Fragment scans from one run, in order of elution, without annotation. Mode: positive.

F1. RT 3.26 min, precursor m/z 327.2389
strong (>30%): 95.0425 137.0246
medium (5-30%): 81.0240 109.0611 121.0639 133.0658 135.0813 147.0831 161.1018 217.1715

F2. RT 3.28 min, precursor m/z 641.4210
strong (>30%): 165.0605 203.1174 215.1190 221.1299 549.3554 550.3589 641.4214
medium (5-30%): 157.0693 159.0854 171.0869

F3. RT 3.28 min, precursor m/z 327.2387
strong (>30%): 81.0243 95.0426 109.0613 121.0640 133.0658 135.0815 137.0251 147.0833 217.1713 235.1835

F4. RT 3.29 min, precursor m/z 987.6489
strong (>30%): 184.0463 361.2630 502.2903
medium (5-30%): 362.2645 484.2748 494.3198 495.3217 511.2875 520.3369 544.3389

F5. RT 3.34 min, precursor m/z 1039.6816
strong (>30%): 520.3369
medium (5-30%): 104.0663 184.0454 502.3245 521.3398 1039.6816
weak (<5%): 522.3430

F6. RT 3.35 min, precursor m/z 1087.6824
strong (>30%): 184.0452 520.3367 568.3385
medium (5-30%): 104.0665 521.3424 542.3206 544.3376 569.3391 570.3527 571.3567

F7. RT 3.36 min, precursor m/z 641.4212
strong (>30%): 157.0693 165.0605 203.1171 215.1184 221.1298 549.3553 550.3585 641.4210
medium (5-30%): 149.0631 159.0853

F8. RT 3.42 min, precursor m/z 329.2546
strong (>30%): 93.0271 95.0426 98.9428 107.0446 109.0619 121.0633 135.0819 219.1870
medium (5-30%): 81.0237 237.1982

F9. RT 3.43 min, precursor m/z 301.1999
strong (>30%): 91.0100 93.0273 105.0294 117.0315 131.0490 133.0650 145.0684 159.0858 173.1036 301.2012

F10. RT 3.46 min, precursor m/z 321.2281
strong (>30%): 135.0453 151.0791 321.2278
medium (5-30%): 109.0247 109.0612 123.0424 133.0651 137.0608 149.0624 303.2152

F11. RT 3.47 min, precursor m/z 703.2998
strong (>30%): 149.0631 184.0453
medium (5-30%): 109.0615 121.0642 150.0661 161.0641 215.1182 415.2612 554.1774 653.2629

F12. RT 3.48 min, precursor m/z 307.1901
strong (>30%): 133.0658 143.0505 157.0695 167.0549 169.0723 181.0732 182.0810 194.0812 207.0924 209.1078

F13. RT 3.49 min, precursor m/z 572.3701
strong (>30%): 184.0455 311.2445
medium (5-30%): 104.0660 185.0489 312.2481 572.3707
weak (<5%): 124.9648 258.0853 349.2229

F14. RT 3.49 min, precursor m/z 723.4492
strong (>30%): 184.0456
medium (5-30%): 109.0615 149.0629 407.2113 552.1624 579.1477 580.1545 635.1413 667.1671 721.3919

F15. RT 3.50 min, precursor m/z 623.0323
strong (>30%): 477.9833 540.0031 558.0132 623.0320
medium (5-30%): 393.9591 413.9677 415.9658 455.9815 475.9879 541.0044

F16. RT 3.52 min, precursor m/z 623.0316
strong (>30%): 477.9832 540.0029 623.0330
medium (5-30%): 184.0460 331.9405 393.9594 415.9625 455.9827 475.9886 558.0138

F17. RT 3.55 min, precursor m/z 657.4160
strong (>30%): 109.0605 147.0463 149.0630 184.0461 215.1186
medium (5-30%): 121.0630 197.1061 281.1715 654.4984 655.2764

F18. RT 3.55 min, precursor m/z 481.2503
strong (>30%): 309.2266
medium (5-30%): 81.0239 95.0429 98.9423 109.0612 154.9782 172.9916 310.2300
weak (<5%): 121.0641 123.0794

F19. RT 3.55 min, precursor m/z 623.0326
strong (>30%): 477.9843 540.0034 558.0145 623.0327
medium (5-30%): 393.9601 415.9650 455.9802 475.9878 544.2036 576.2311

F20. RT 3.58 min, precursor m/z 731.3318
strong (>30%): 580.2657 635.2511 636.2552 667.2781
medium (5-30%): 548.2383 579.2576 581.2684 668.2804 699.3023 731.3317

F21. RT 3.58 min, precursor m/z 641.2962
strong (>30%): 565.2426 623.2869 639.2832
medium (5-30%): 547.2695 550.2535 566.2458 580.2648 605.2792 624.2807 641.2921

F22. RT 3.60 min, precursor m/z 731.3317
strong (>30%): 580.2654 635.2500 636.2543 667.2771
medium (5-30%): 516.2108 575.2274 581.2702 607.2546 668.2825 699.3056

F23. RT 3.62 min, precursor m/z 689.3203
strong (>30%): 184.0451 565.2432 593.2391 594.2437 625.2672
medium (5-30%): 458.1648 566.2440 591.2587 619.2562 687.3031

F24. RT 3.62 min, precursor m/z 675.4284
strong (>30%): 184.0452
medium (5-30%): 109.0609 133.0649 147.0473 149.0624 161.0659 476.1773 573.2318 641.2636 672.2792

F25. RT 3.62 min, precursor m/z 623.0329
strong (>30%): 477.9832 540.0029 558.0147 623.0308
medium (5-30%): 331.9406 393.9609 415.9639 455.9817 475.9873 541.0054

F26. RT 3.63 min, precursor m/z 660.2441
strong (>30%): 525.2099 557.2366 558.2397 601.2283
medium (5-30%): 109.0607 149.0638 526.2117 555.2205 559.2395 602.2311

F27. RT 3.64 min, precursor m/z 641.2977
strong (>30%): 547.2664 550.2543 591.2594 605.2775 623.2869 624.2885
medium (5-30%): 549.2477 551.2584 579.2959 597.2712

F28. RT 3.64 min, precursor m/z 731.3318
strong (>30%): 184.0450 635.2513 636.2552 667.2847
medium (5-30%): 550.2519 551.2635 607.2510 683.2711 701.2839 715.2991

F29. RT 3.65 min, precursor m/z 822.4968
strong (>30%): 184.0454
medium (5-30%): 185.0503 822.4969
weak (<5%): 309.2282

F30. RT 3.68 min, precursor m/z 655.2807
strong (>30%): 587.2292 607.2554 608.2569
medium (5-30%): 109.0613 149.0628 592.2311 595.2661 619.2567 623.2490 625.2674

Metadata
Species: Pseudo-nitzschia multistriata
MS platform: impact HD
Preparation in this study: Cells dried and extracted with methanol; supernatants extracted by C18 solid phase extraction and eluted with methanol. UPLC Kinetex C18 column, Bruker Maxis Impact Q-TOF, ESI positive mode.
Run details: material: cells (endometabolome)
Study: Pseudo-nitzschia multistriata
